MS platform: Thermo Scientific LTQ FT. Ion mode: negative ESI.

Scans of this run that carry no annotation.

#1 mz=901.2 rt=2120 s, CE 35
# mz abundance
1 575.1 21
2 707.0 999
3 708.0 300
4 721.0 48
5 722.2 30
6 725.1 587
7 726.2 152
8 739.1 226
9 740.2 82
10 751.2 33

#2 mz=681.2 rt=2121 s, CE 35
# mz abundance
1 637.0 999
2 638.1 41

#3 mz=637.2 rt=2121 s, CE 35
# mz abundance
1 271.0 999
2 272.1 149
3 577.0 36

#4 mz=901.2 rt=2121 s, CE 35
# mz abundance
1 707.1 999
2 708.1 337
3 721.1 49
4 725.1 547
5 726.1 148
6 739.0 213
7 740.2 75
8 751.0 34

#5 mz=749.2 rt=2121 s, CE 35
# mz abundance
1 702.9 999
2 705.0 29

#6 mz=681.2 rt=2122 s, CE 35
# mz abundance
1 637.1 999
2 638.1 70

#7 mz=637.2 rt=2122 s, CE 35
# mz abundance
1 271.0 999
2 272.0 130
3 577.0 22

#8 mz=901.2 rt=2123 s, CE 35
# mz abundance
1 695.2 23
2 707.1 999
3 708.2 281
4 721.2 38
5 725.1 522
6 726.2 177
7 739.1 230
8 740.1 81
9 751.1 26

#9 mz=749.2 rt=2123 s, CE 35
# mz abundance
1 668.4 20
2 702.8 999
3 705.0 30

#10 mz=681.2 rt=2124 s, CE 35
# mz abundance
1 637.0 999
2 638.1 79

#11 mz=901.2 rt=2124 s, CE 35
# mz abundance
1 707.1 999
2 708.1 298
3 721.1 42
4 725.1 557
5 726.2 158
6 739.1 243
7 740.1 58
8 751.1 30

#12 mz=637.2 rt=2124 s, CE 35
# mz abundance
1 271.0 999
2 272.1 123
3 313.1 27
4 516.9 24
5 577.1 31
6 595.1 22

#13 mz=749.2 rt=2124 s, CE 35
# mz abundance
1 668.0 33
2 668.9 28
3 701.1 24
4 702.9 999
5 705.0 29

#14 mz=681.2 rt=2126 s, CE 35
# mz abundance
1 637.1 999
2 638.0 69

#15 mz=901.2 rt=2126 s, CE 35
# mz abundance
1 601.2 26
2 695.3 32
3 707.0 999
4 708.1 297
5 721.0 51
6 725.1 543
7 726.1 145
8 739.1 209
9 740.2 73
10 751.1 43
11 765.0 20

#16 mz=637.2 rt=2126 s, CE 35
# mz abundance
1 271.0 999
2 272.0 110

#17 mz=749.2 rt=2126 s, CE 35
# mz abundance
1 668.1 42
2 668.8 44
3 700.7 24
4 702.8 999
5 705.0 50

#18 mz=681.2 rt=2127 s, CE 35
# mz abundance
1 637.0 999
2 638.0 47

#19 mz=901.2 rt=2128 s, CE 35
# mz abundance
1 601.0 22
2 695.3 59
3 707.1 999
4 708.2 307
5 721.2 58
6 725.1 525
7 726.1 165
8 739.0 211
9 740.0 72
10 751.0 26

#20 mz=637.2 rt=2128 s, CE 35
# mz abundance
1 271.0 999
2 272.0 105
3 517.0 27
4 577.1 32
5 591.1 27

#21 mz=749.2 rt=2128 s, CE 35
# mz abundance
1 587.2 42
2 659.0 28
3 668.3 153
4 701.0 52
5 702.8 999
6 703.9 36
7 704.6 27
8 705.3 50

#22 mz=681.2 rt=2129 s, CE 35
# mz abundance
1 637.1 999
2 638.1 54

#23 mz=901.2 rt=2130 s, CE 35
# mz abundance
1 601.2 25
2 680.0 24
3 695.2 81
4 707.1 999
5 708.1 317
6 721.1 45
7 725.1 540
8 726.1 188
9 739.1 217
10 740.1 65
11 751.1 35
12 855.2 22
13 856.7 20

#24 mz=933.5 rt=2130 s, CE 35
# mz abundance
1 591.3 29
2 609.2 74
3 610.3 32
4 735.3 25
5 741.2 25
6 753.4 219
7 754.3 60
8 771.3 999
9 772.3 373
10 915.4 406
11 916.3 179

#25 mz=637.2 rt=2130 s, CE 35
# mz abundance
1 271.0 999
2 272.0 139
3 313.2 21
4 455.2 36
5 517.0 21
6 577.1 29
7 591.0 35
8 591.9 35
9 613.3 22
10 614.4 32

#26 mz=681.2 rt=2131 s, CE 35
# mz abundance
1 637.0 999
2 638.1 54

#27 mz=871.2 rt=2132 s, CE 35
# mz abundance
1 707.1 999
2 708.2 341
3 725.1 908
4 726.1 264
5 751.0 57

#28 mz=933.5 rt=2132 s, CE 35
# mz abundance
1 591.4 22
2 609.4 69
3 735.3 25
4 741.0 23
5 753.3 200
6 754.4 82
7 771.4 999
8 772.4 369
9 915.3 345
10 916.3 172

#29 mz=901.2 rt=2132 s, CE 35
# mz abundance
1 679.8 28
2 695.3 168
3 707.1 999
4 708.2 317
5 721.1 63
6 725.0 519
7 726.1 161
8 739.0 220
9 740.1 66
10 853.1 29
11 855.5 48
12 857.3 55
13 881.1 33
14 882.1 25

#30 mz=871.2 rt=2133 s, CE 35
# mz abundance
1 575.1 21
2 707.1 999
3 708.1 315
4 725.1 945
5 726.1 261
6 751.0 50

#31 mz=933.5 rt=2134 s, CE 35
# mz abundance
1 591.4 28
2 609.3 54
3 735.4 24
4 753.3 223
5 754.4 85
6 771.4 999
7 772.4 396
8 787.0 23
9 915.3 365
10 916.4 189

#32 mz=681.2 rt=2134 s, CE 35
# mz abundance
1 637.0 999
2 638.0 34
3 657.5 41

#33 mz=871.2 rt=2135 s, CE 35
# mz abundance
1 707.1 999
2 708.1 326
3 725.1 989
4 726.1 295
5 751.0 73

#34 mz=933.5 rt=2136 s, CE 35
# mz abundance
1 591.3 29
2 609.4 63
3 610.4 21
4 753.3 205
5 754.4 71
6 771.3 999
7 772.4 330
8 787.1 70
9 788.0 22
10 887.1 22
11 915.3 394
12 916.4 184

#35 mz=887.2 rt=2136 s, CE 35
# mz abundance
1 723.1 111
2 724.1 32
3 741.1 999
4 742.2 330
5 841.1 23

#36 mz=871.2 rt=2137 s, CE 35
# mz abundance
1 707.1 999
2 708.1 351
3 725.1 985
4 726.2 342
5 751.0 57

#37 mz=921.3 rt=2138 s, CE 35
# mz abundance
1 300.9 30
2 609.1 44
3 723.1 306
4 724.1 90
5 741.1 999
6 742.1 315
7 875.0 21
8 877.1 530
9 878.1 207
10 903.1 43

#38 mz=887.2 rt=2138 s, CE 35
# mz abundance
1 723.1 116
2 724.0 26
3 741.0 999
4 742.1 328
5 841.1 27

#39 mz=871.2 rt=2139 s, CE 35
# mz abundance
1 707.1 999
2 708.1 380
3 725.0 923
4 726.1 283
5 751.0 54
6 752.1 20

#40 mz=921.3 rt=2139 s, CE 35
# mz abundance
1 301.1 20
2 609.0 54
3 723.1 283
4 724.2 107
5 741.1 999
6 742.1 320
7 877.1 487
8 878.2 195
9 903.1 38

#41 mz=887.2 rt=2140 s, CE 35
# mz abundance
1 679.3 22
2 723.1 102
3 724.1 33
4 741.1 999
5 742.1 297
6 841.0 26

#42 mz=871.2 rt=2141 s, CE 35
# mz abundance
1 707.1 999
2 708.2 299
3 725.1 876
4 726.1 307
5 751.2 41

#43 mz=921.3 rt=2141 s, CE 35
# mz abundance
1 301.0 34
2 609.2 47
3 723.1 309
4 724.1 98
5 741.0 999
6 742.1 354
7 877.1 475
8 878.1 187
9 903.1 53

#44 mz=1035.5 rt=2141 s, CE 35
# mz abundance
1 991.3 999

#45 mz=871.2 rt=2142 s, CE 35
# mz abundance
1 285.1 20
2 707.1 999
3 708.2 305
4 725.1 915
5 726.1 245
6 751.1 61

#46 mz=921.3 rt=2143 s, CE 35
# mz abundance
1 301.0 34
2 609.1 43
3 723.0 262
4 724.2 104
5 741.1 999
6 742.1 294
7 877.1 449
8 878.2 193
9 903.2 32

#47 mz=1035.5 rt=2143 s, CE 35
# mz abundance
1 991.3 999

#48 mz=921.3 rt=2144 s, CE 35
# mz abundance
1 301.1 26
2 609.2 56
3 619.1 20
4 723.1 337
5 724.0 109
6 741.1 999
7 742.2 339
8 877.1 489
9 878.2 226
10 902.9 46
11 904.2 25

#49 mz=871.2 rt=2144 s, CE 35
# mz abundance
1 707.1 999
2 708.1 282
3 725.1 867
4 726.2 295
5 751.1 65

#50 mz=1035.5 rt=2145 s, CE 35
# mz abundance
1 991.3 999

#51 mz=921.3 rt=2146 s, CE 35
# mz abundance
1 301.0 43
2 591.2 21
3 609.2 49
4 619.1 27
5 723.1 354
6 724.1 104
7 741.1 999
8 742.1 320
9 877.2 505
10 878.2 197
11 903.0 60

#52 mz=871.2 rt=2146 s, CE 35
# mz abundance
1 707.1 999
2 708.2 334
3 725.1 913
4 726.0 301
5 751.0 54
6 751.9 38

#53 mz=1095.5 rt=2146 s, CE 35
# mz abundance
1 871.1 181
2 872.1 499
3 887.2 78
4 888.1 66
5 931.1 539
6 932.2 288
7 933.4 96
8 1047.2 999
9 1048.4 796
10 1049.3 337
11 1050.2 143
12 1075.4 96
13 1076.2 74
14 1077.2 103

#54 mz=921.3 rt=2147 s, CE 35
# mz abundance
1 301.1 35
2 609.1 44
3 723.0 302
4 724.0 77
5 741.1 999
6 742.1 318
7 877.1 422
8 878.1 177
9 903.1 41

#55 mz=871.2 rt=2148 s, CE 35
# mz abundance
1 707.1 999
2 708.1 322
3 725.1 780
4 726.2 266
5 751.1 52
6 781.1 22

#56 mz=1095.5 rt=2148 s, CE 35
# mz abundance
1 872.0 170
2 887.2 292
3 888.2 162
4 931.1 759
5 932.1 349
6 1033.2 117
7 1047.1 999
8 1048.4 769
9 1049.4 227
10 1050.3 90
11 1051.2 167
12 1073.5 85
13 1075.2 174
14 1076.2 79

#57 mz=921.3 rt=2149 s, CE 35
# mz abundance
1 301.0 35
2 609.2 60
3 619.1 24
4 723.1 325
5 724.1 128
6 741.1 999
7 742.1 290
8 877.1 470
9 878.2 150
10 901.2 20
11 903.2 42
12 904.1 21

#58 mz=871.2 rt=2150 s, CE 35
# mz abundance
1 707.1 999
2 708.1 332
3 725.1 947
4 726.2 273
5 751.0 63
6 752.0 21
7 781.2 34
8 825.1 27

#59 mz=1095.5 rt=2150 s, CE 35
# mz abundance
1 871.1 85
2 872.0 148
3 874.1 79
4 887.1 367
5 888.1 192
6 931.1 999
7 932.0 521
8 933.1 296
9 973.1 85
10 1047.1 700
11 1048.2 567
12 1049.1 381
13 1049.9 158
14 1075.2 107

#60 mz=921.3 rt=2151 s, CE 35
# mz abundance
1 301.0 53
2 609.1 50
3 723.1 337
4 724.2 109
5 741.0 999
6 742.1 331
7 877.1 526
8 878.1 192
9 901.2 23
10 903.1 67

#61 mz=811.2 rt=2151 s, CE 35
# mz abundance
1 271.0 21
2 300.0 94
3 301.1 48
4 545.1 22
5 591.1 69
6 609.1 62
7 723.1 532
8 724.1 166
9 741.1 999
10 742.2 321
11 765.2 56
12 766.4 30
13 793.1 23

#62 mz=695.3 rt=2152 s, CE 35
# mz abundance
1 599.4 25
2 649.1 28
3 651.0 999
4 652.0 39

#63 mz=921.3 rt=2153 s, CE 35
# mz abundance
1 301.0 39
2 609.1 57
3 723.0 291
4 724.1 105
5 741.1 999
6 742.1 345
7 876.6 52
8 877.2 423
9 878.2 180
10 903.1 43
11 904.0 25

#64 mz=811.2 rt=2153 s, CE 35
# mz abundance
1 299.9 111
2 301.0 61
3 591.0 48
4 592.2 22
5 609.1 41
6 610.0 24
7 723.1 523
8 724.1 176
9 741.1 999
10 742.1 349
11 765.1 42
12 793.1 31

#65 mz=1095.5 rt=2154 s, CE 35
# mz abundance
1 725.1 52
2 887.1 423
3 888.1 174
4 889.3 93
5 931.0 999
6 932.1 480
7 933.1 121
8 934.4 94
9 1047.2 509
10 1048.2 295
11 1049.3 375
12 1051.4 114
13 1052.3 61
14 1057.0 59

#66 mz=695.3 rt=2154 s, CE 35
# mz abundance
1 599.4 35
2 649.1 31
3 651.1 999
4 652.1 43

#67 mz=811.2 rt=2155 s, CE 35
# mz abundance
1 271.0 25
2 300.0 92
3 301.1 55
4 591.0 59
5 609.1 51
6 723.1 551
7 724.1 174
8 741.1 999
9 742.1 312
10 765.1 37
11 766.1 25
12 792.9 25

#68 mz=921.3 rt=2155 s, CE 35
# mz abundance
1 300.9 36
2 609.0 43
3 723.0 324
4 724.0 106
5 741.1 999
6 742.1 305
7 872.7 27
8 875.1 38
9 876.5 37
10 877.1 446
11 878.1 206
12 901.1 26
13 903.0 45

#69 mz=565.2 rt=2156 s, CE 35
# mz abundance
1 217.0 34
2 235.0 98
3 265.0 49
4 271.0 419
5 272.1 47
6 295.0 32
7 313.1 126
8 401.1 42
9 403.0 71
10 419.0 98
11 427.0 168
12 428.2 39
13 445.0 999
14 446.0 190

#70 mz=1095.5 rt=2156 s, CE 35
# mz abundance
1 887.1 520
2 888.2 208
3 931.1 999
4 932.1 849
5 933.2 289
6 972.8 87
7 1047.3 687
8 1048.2 485
9 1049.2 338
10 1050.3 140
11 1051.2 101
12 1073.5 84
13 1074.7 128
14 1075.8 125

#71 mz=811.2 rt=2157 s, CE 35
# mz abundance
1 300.0 90
2 301.0 61
3 591.1 43
4 609.1 36
5 723.0 558
6 724.1 177
7 741.1 999
8 742.2 343
9 765.2 39

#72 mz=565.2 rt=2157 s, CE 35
# mz abundance
1 217.0 29
2 235.0 101
3 265.1 39
4 271.1 458
5 272.2 67
6 295.1 29
7 313.1 180
8 401.2 40
9 403.2 52
10 419.0 101
11 427.0 146
12 428.1 41
13 445.0 999
14 446.1 211

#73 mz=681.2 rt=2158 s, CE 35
# mz abundance
1 271.0 53
2 407.2 26
3 634.9 83
4 636.2 153
5 637.1 999
6 638.2 60

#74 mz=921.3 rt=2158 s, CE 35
# mz abundance
1 300.9 35
2 609.0 39
3 723.1 340
4 724.1 72
5 741.1 999
6 742.1 264
7 757.2 35
8 759.3 30
9 873.8 30
10 875.1 85
11 877.1 554
12 878.1 200
13 900.9 29
14 903.1 45

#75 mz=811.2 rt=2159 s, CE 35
# mz abundance
1 271.1 26
2 300.0 87
3 301.0 38
4 591.2 47
5 592.2 20
6 609.1 56
7 610.1 24
8 723.0 549
9 724.0 192
10 741.1 999
11 742.1 352
12 765.3 69
13 766.1 24

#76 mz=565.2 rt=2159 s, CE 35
# mz abundance
1 216.8 39
2 235.1 87
3 265.0 30
4 271.0 462
5 272.1 65
6 295.1 36
7 313.1 130
8 401.1 36
9 403.1 81
10 419.1 123
11 427.1 192
12 428.1 36
13 445.0 999
14 446.1 191

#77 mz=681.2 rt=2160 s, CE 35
# mz abundance
1 271.1 60
2 407.0 26
3 635.0 55
4 636.4 312
5 637.1 999
6 638.0 87

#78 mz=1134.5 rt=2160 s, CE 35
# mz abundance
1 1044.3 26
2 1088.2 999

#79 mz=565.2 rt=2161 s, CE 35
# mz abundance
1 234.9 84
2 237.0 41
3 265.0 35
4 271.0 425
5 272.0 52
6 295.0 38
7 313.0 117
8 401.1 28
9 403.0 71
10 419.1 71
11 427.0 176
12 428.1 32
13 445.1 999
14 446.2 142

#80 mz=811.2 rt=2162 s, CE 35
# mz abundance
1 300.0 81
2 301.1 44
3 591.1 41
4 603.2 22
5 609.1 49
6 723.0 547
7 724.1 175
8 741.1 999
9 742.1 335
10 762.9 26
11 765.1 99
12 766.2 35

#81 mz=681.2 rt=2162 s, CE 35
# mz abundance
1 271.1 65
2 407.0 29
3 634.3 25
4 635.3 58
5 637.0 999
6 638.0 61
7 653.3 22

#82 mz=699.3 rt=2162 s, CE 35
# mz abundance
1 347.9 22
2 491.1 273
3 538.2 22
4 593.0 26
5 619.0 26
6 637.2 27
7 652.1 47
8 652.9 999
9 654.2 150
10 655.2 62

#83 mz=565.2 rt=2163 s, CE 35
# mz abundance
1 235.0 92
2 265.0 39
3 271.0 411
4 272.1 78
5 295.1 47
6 313.0 123
7 314.1 28
8 401.0 44
9 403.1 84
10 419.1 115
11 427.0 150
12 445.0 999
13 446.0 194
14 519.0 80

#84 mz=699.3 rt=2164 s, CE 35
# mz abundance
1 491.3 288
2 535.1 26
3 592.8 22
4 637.2 31
5 638.3 21
6 651.1 21
7 652.9 999
8 654.2 128
9 655.2 68

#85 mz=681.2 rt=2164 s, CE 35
# mz abundance
1 271.0 46
2 406.1 21
3 407.1 39
4 633.9 20
5 634.9 45
6 637.0 999
7 638.1 54

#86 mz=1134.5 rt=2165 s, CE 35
# mz abundance
1 1088.2 999

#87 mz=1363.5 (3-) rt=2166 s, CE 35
# mz abundance
1 1316.1 290
2 1320.4 275
3 1324.7 237
4 1326.8 435
5 1327.7 403
6 1330.5 707
7 1331.2 272
8 1331.9 204
9 1337.1 476
10 1338.0 319
11 1340.0 206
12 1340.8 326
13 1341.7 999
14 1342.8 532

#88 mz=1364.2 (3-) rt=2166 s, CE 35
# mz abundance
1 1319.8 308
2 1325.1 371
3 1327.2 548
4 1328.1 386
5 1329.8 391
6 1330.6 945
7 1331.5 557
8 1336.6 295
9 1337.5 452
10 1338.2 289
11 1340.1 309
12 1341.1 922
13 1341.9 751
14 1342.8 999

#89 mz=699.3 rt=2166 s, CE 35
# mz abundance
1 348.0 25
2 491.3 286
3 535.2 24
4 538.1 24
5 593.1 36
6 618.9 32
7 637.3 33
8 638.5 21
9 651.3 26
10 652.3 98
11 653.0 999
12 654.2 213
13 655.2 109
14 656.2 34

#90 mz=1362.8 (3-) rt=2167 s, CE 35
# mz abundance
1 1315.9 218
2 1319.1 301
3 1324.9 243
4 1326.3 322
5 1327.3 643
6 1329.5 215
7 1330.3 910
8 1331.1 500
9 1335.5 226
10 1336.6 203
11 1337.4 692
12 1340.3 457
13 1341.3 845
14 1342.1 999

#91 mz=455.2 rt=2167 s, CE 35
# mz abundance
1 182.9 375
2 249.0 72
3 293.2 125
4 370.5 71
5 371.6 63
6 387.0 207
7 395.1 60
8 407.8 91
9 408.8 180
10 410.1 304
11 410.8 409
12 411.9 999
13 415.9 90
14 436.7 221
